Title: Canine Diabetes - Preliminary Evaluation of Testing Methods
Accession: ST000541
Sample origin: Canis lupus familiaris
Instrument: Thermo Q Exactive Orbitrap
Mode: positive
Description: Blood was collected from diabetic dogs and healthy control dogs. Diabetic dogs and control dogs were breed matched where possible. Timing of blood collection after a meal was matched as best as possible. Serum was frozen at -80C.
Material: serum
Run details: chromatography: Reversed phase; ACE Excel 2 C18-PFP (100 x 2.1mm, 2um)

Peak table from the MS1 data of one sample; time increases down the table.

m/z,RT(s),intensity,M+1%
124.076,367,1.1e5,-
116.546,367,1.1e5,-
157.083,367,7.1e5,7
100.033,367,5.0e5,-
135.101,367,1.1e5,-
152.128,367,1.0e5,-
117.091,367,8.5e4,-
256.097,368,2.8e5,-
131.974,368,1.3e5,-
210.079,368,7.7e4,-
90.505,369,9.1e4,-
152.031,369,8.3e4,-
262.128,370,3.4e5,-
198.076,370,1.2e5,-
83.037,370,8.6e4,-
91.024,370,2.1e5,-
230.139,370,1.4e5,-
153.066,370,1.3e5,-
186.018,370,1.0e5,-
82.537,371,6.3e5,-
122.547,371,2.5e5,-
90.503,371,1.0e5,-
171.112,372,5.4e5,-
144.102,372,1.9e5,-
125.060,372,1.4e5,-
129.536,372,1.0e5,-
125.107,372,1.0e5,-
199.996,372,9.7e4,-
130.509,372,8.0e4,-
162.998,373,3.9e5,-
279.100,373,1.9e5,-
172.956,373,1.7e5,-
174.149,373,1.1e5,-
141.071,373,8.6e4,-
132.003,374,3.1e5,-
158.027,374,3.6e5,-
156.138,374,3.1e5,-
125.098,374,1.4e5,-
129.066,374,1.2e5,-
107.049,375,9.1e5,-
250.038,375,8.6e5,17
77.038,375,7.3e5,-
91.054,375,5.7e5,-
104.062,375,3.0e5,-
210.051,375,2.6e5,-
79.054,375,2.5e5,-
155.080,375,2.2e5,-
148.075,375,2.0e5,-
369.110,375,1.7e5,-
118.065,375,1.7e5,-
167.029,375,1.5e5,-
74.023,375,1.4e5,-
173.103,375,1.4e5,-
89.507,376,5.1e5,-
121.077,376,2.4e5,-
190.085,376,1.8e5,-
331.164,376,1.6e5,-
266.010,376,1.5e5,-
108.536,376,1.3e5,-
186.956,377,2.7e5,-
129.055,377,8.0e4,-
102.128,377,7.3e5,-
118.123,377,5.1e5,8
299.984,377,2.6e5,-
129.979,377,1.0e5,-
341.011,378,4.4e5,-
317.994,378,2.4e5,-
264.975,378,1.3e5,-
125.023,378,1.1e5,-
190.993,378,1.0e5,-
325.089,378,8.3e4,-
239.971,378,7.5e4,-
271.092,379,3.8e5,-
120.512,379,8.5e4,-
167.977,379,8.3e4,-
132.020,379,8.3e4,-
169.097,381,7.2e5,-
257.099,381,2.7e5,-
395.153,381,2.7e5,-
141.053,381,2.6e5,-
176.972,381,1.8e5,-
302.098,381,1.6e5,-
108.081,381,1.3e5,-
172.169,381,1.1e5,-
141.042,381,1.1e5,-
328.138,382,1.3e5,-
100.510,383,2.0e5,-
161.092,383,1.4e5,-
195.065,384,2.6e5,-
211.107,384,1.6e5,-
178.089,385,1.3e5,-
222.079,385,8.3e4,-
188.128,386,8.7e4,-
117.091,387,1.4e5,-
90.506,387,8.0e4,-
125.071,387,7.9e4,-
146.117,388,5.3e5,-
123.080,388,3.5e5,-
185.626,388,2.8e5,25
135.101,388,1.7e5,-
370.246,388,7.6e4,-
128.054,389,7.9e4,-
136.076,390,5.4e5,8
180.101,390,2.7e5,-
231.073,390,1.9e5,-
163.086,390,1.8e5,-
94.065,390,1.6e5,-
115.039,390,1.6e5,-
146.060,390,1.4e5,-
120.044,390,1.4e5,-
293.043,390,1.1e5,-
116.546,390,1.1e5,-
216.099,390,9.0e4,-
202.143,390,2.8e5,-
140.107,391,1.9e5,-
271.089,391,1.2e5,-
152.128,392,1.5e5,-
228.120,393,3.7e5,-
206.138,393,3.2e5,-
82.022,393,2.5e5,-
255.242,393,9.7e4,18
90.977,394,1.5e5,-
102.006,394,9.1e4,-
142.034,394,7.4e4,-
128.125,394,1.5e5,-
273.253,394,1.0e5,17
232.063,394,7.7e4,-
267.077,396,2.5e5,-
245.095,396,1.7e5,-
159.112,396,8.6e4,-
130.086,396,7.7e4,-
220.117,398,9.4e5,-
144.102,398,5.0e5,9
287.073,398,4.5e5,-
282.118,398,2.2e5,-
150.049,398,1.7e5,-
88.039,398,1.3e5,-
90.548,398,1.2e5,-
438.416,398,1.2e5,28
203.139,398,1.0e5,-
242.100,398,9.1e4,-
190.107,398,7.5e4,-
180.063,398,1.6e5,-
125.107,398,1.6e5,-
119.049,398,1.5e5,-
139.544,398,1.3e5,-
99.080,398,1.1e5,-
128.054,398,1.1e5,-
112.075,398,8.8e4,-
212.149,399,6.2e5,-
134.045,399,2.5e5,-
166.122,399,1.1e5,-
221.091,400,2.4e5,-
262.164,400,1.9e5,-
211.107,401,1.7e5,-
146.060,402,7.7e4,-
320.096,402,1.5e5,-
160.097,402,8.7e4,-
100.112,403,4.5e5,-
143.039,403,4.4e5,-
298.114,403,1.8e5,-
115.075,403,1.5e5,-
234.123,403,1.4e5,-
190.143,403,1.0e5,-
206.206,403,8.2e4,-
291.100,403,8.0e4,-
202.143,404,7.5e5,-
151.061,404,6.0e5,-
283.103,404,5.9e5,-
227.102,404,3.6e5,-
233.092,406,1.5e5,-
240.101,406,1.3e5,-
133.544,406,1.1e5,-
170.081,406,1.0e5,-
147.076,406,9.5e4,-
231.083,406,7.3e4,-
247.166,407,1.3e5,-
237.086,408,8.9e5,-
189.123,408,2.8e5,-
82.022,409,3.1e5,-
180.159,410,1.8e5,-
152.128,410,1.7e5,-
341.011,410,1.1e5,-
117.091,410,7.9e4,-
170.117,410,7.6e4,-
138.091,410,8.7e5,-
247.128,410,3.5e5,-
91.524,410,1.6e5,-
83.517,410,1.2e5,-
102.005,410,1.1e5,-
90.502,410,9.8e4,-
221.092,411,7.4e5,12
92.522,411,5.6e5,-
191.081,411,2.4e5,-
175.086,411,1.5e5,-
165.113,411,1.5e5,-
415.118,411,1.4e5,-
83.536,411,1.1e5,-
152.070,411,1.1e5,-
178.099,411,1.1e5,-
